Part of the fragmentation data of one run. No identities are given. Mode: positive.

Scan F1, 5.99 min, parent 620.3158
148.0058 (3%)
208.0595 (5%)
230.0428 (100%)
231.0439 (11%)
355.2586 (4%)
413.2623 (28%)
414.2657 (7%)
520.2717 (4%)
540.0052 (6%)
620.3177 (61%)

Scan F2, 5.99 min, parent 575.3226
124.1153 (9%)
142.9426 (6%)
158.0996 (15%)
172.1162 (9%)
271.1797 (100%)
272.1822 (18%)
299.1737 (35%)
300.1763 (12%)
319.1828 (12%)
413.2640 (6%)

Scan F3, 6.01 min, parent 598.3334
162.0568 (100%)
163.0590 (6%)
180.1022 (9%)
190.0514 (58%)
191.0548 (9%)
208.0609 (79%)
209.0630 (10%)
355.2638 (35%)
356.2618 (8%)
462.2684 (7%)

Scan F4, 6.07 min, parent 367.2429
147.1198 (14%)
210.0392 (15%)
238.0407 (29%)
246.0090 (11%)
256.0463 (39%)
264.0153 (18%)
282.0266 (100%)
283.0285 (13%)
300.0382 (25%)
355.2595 (18%)

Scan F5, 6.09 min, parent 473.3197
149.1366 (21%)
184.0747 (10%)
189.1303 (10%)
190.0519 (10%)
199.1521 (9%)
240.1036 (17%)
336.1916 (12%)
356.2690 (10%)
471.3062 (25%)
473.3261 (100%)

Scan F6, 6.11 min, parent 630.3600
227.1541 (53%)
261.1383 (54%)
262.1458 (23%)
289.1317 (17%)
374.2216 (100%)
375.2233 (35%)
402.2187 (63%)
403.2278 (22%)
515.3062 (20%)
536.2407 (24%)

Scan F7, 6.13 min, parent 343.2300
81.0765 (44%)
107.0536 (46%)
181.0504 (62%)
181.1225 (49%)
182.0550 (46%)
215.1300 (51%)
229.1954 (42%)
285.1126 (41%)
325.7178 (42%)
335.1897 (100%)

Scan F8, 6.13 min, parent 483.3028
123.0434 (11%)
161.1328 (9%)
184.0782 (9%)
278.1847 (9%)
333.2369 (20%)
335.1822 (13%)
409.1623 (10%)
437.2647 (9%)
481.2897 (11%)
483.3089 (100%)

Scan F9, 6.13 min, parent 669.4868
110.1042 (2%)
247.1331 (2%)
300.2484 (2%)
353.1891 (2%)
357.2228 (3%)
567.2141 (2%)
575.8039 (2%)
622.0233 (3%)
623.2483 (2%)
669.4903 (100%)

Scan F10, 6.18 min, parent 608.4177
339.2653 (6%)
357.2764 (100%)
358.2796 (29%)
359.2848 (3%)
412.2724 (3%)
431.2450 (3%)
449.2539 (9%)
450.2571 (2%)
467.2672 (8%)
608.4158 (6%)

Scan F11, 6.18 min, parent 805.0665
357.2769 (16%)
358.2802 (4%)
375.2863 (5%)
410.3242 (11%)
415.2797 (100%)
416.2830 (17%)
433.2903 (16%)
608.4183 (30%)
608.9197 (28%)
609.4219 (12%)

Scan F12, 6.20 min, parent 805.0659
357.2773 (16%)
358.2801 (4%)
375.2868 (4%)
410.3244 (9%)
415.2798 (100%)
416.2828 (19%)
433.2906 (16%)
608.4193 (29%)
608.9203 (24%)
609.4230 (11%)

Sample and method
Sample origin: Mus musculus
Mass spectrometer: maXis 4G
Extract: methanol-water (7:3)
Time: time point 1
Treatment: phenylalanocholic, leucocholic and tyrosocholic acid gavage
Material: feces
Data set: Bile acids gavage experiment
Keywords: bile acids, mice
Accession: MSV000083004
